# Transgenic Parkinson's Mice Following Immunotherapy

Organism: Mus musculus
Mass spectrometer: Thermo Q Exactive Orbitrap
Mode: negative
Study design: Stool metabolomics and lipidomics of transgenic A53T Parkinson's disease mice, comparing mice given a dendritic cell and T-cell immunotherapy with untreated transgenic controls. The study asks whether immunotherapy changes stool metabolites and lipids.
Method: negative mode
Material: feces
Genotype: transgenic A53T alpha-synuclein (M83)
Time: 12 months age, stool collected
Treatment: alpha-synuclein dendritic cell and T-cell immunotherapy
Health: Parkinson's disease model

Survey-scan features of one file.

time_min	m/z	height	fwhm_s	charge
7.97	708.117	1.7e4	41	-
7.97	795.140	1.5e4	9	-
7.98	773.534	2.2e4	9	-
7.99	808.535	2.8e4	6	-
7.99	636.483	2.5e4	5	-
7.99	520.778	1.7e4	9	-
7.99	786.574	1.4e4	5	-
8.01	227.014	1.6e4	4	-
8.01	568.494	1.6e4	5	-
8.01	1394.718	1.4e4	6	-
8.02	1124.769	1.4e4	6	-
8.02	730.061	1.5e4	3	-
8.04	384.873	1.7e4	3	-
8.05	1258.744	2.2e4	29	-
8.05	226.969	2.1e4	38	-
8.05	656.839	1.7e4	5	-
8.06	477.395	5.5e4	6	1
8.06	431.389	4.3e4	5	-
8.08	598.506	5.4e4	5	1
8.08	326.187	1.8e4	70	-
8.09	249.000	5.0e4	5	-
8.09	385.012	3.9e4	5	-
8.09	521.032	3.1e4	6	-
8.09	469.391	2.7e4	5	-
8.09	248.994	2.6e4	7	-
8.09	559.473	3.9e4	7	1
8.09	1195.772	2.8e4	28	-
8.09	656.931	2.5e4	5	-
8.09	761.181	1.4e4	16	-
8.10	732.793	4.1e4	7	-
8.10	676.833	4.0e4	8	1
8.10	734.791	3.9e4	7	-
8.10	810.807	3.7e4	6	-
8.10	806.600	3.4e4	6	-
8.10	248.931	2.4e4	7	-
8.10	636.890	1.6e4	17	-
8.10	424.988	1.4e4	14	-
8.11	669.438	6.0e4	6	1
8.11	671.839	1.5e4	4	-
8.11	382.912	1.5e4	18	-
8.11	669.842	3.4e4	7	-
8.11	676.515	3.2e4	5	1
8.11	746.580	2.5e4	6	-
8.11	812.808	2.1e4	7	-
8.11	1366.715	1.7e4	29	-
8.11	668.441	1.6e4	5	-
8.11	1060.797	1.5e4	29	-
8.12	410.935	2.1e4	28	-
8.12	940.792	2.0e4	11	-
8.13	816.798	2.2e4	13	-
8.13	809.808	1.9e4	10	-
8.13	942.813	1.6e4	7	-
8.13	713.202	1.5e4	31	-
8.13	249.004	3.0e4	4	-
8.13	807.603	1.7e4	6	-
8.13	811.811	1.6e4	7	-
8.13	806.810	1.5e4	10	-
8.13	747.584	1.4e4	4	-
8.14	936.795	1.9e4	16	-
8.14	384.999	1.8e4	2	-
8.14	735.845	1.8e4	15	-
8.14	1126.782	1.7e4	24	-
8.14	678.831	1.6e4	7	-
8.14	605.848	1.5e4	6	-
8.14	818.795	1.4e4	6	-
8.15	520.800	3.7e4	3	-
8.15	384.864	3.1e4	4	-
8.15	384.851	2.6e4	15	-
8.15	800.822	2.1e4	12	-
8.15	227.014	2.0e4	9	-
8.15	1088.745	2.0e4	13	-
8.15	776.815	1.6e4	45	-
8.15	521.010	1.5e4	2	-
8.15	248.922	3.3e4	13	-
8.15	792.800	1.9e4	16	-
8.16	615.539	2.7e4	6	-
8.16	1352.734	1.4e4	6	-
8.17	367.358	2.7e4	7	-
8.17	1230.740	2.5e4	23	-
8.17	507.479	2.3e4	7	-
8.17	1094.242	2.2e4	5	1
8.17	248.989	1.9e4	8	-
8.17	512.280	1.5e4	6	-
8.17	385.018	2.6e4	10	-
8.17	521.040	2.2e4	4	-
8.17	1188.753	1.8e4	30	-
8.17	636.501	1.4e4	4	-
8.18	614.537	5.9e4	6	-
8.18	788.589	1.7e4	8	1
8.19	1093.242	2.5e4	5	-
8.19	580.269	1.7e4	5	-
8.20	656.839	1.9e4	9	-
8.20	851.822	1.4e4	12	-
8.20	635.498	3.1e4	7	-
8.20	893.576	2.4e4	6	1
8.22	545.346	1.7e4	4	-
8.23	934.788	1.5e4	45	-
8.25	697.190	1.4e4	11	-
8.27	824.627	2.6e4	10	-
8.27	983.814	3.5e4	5	1
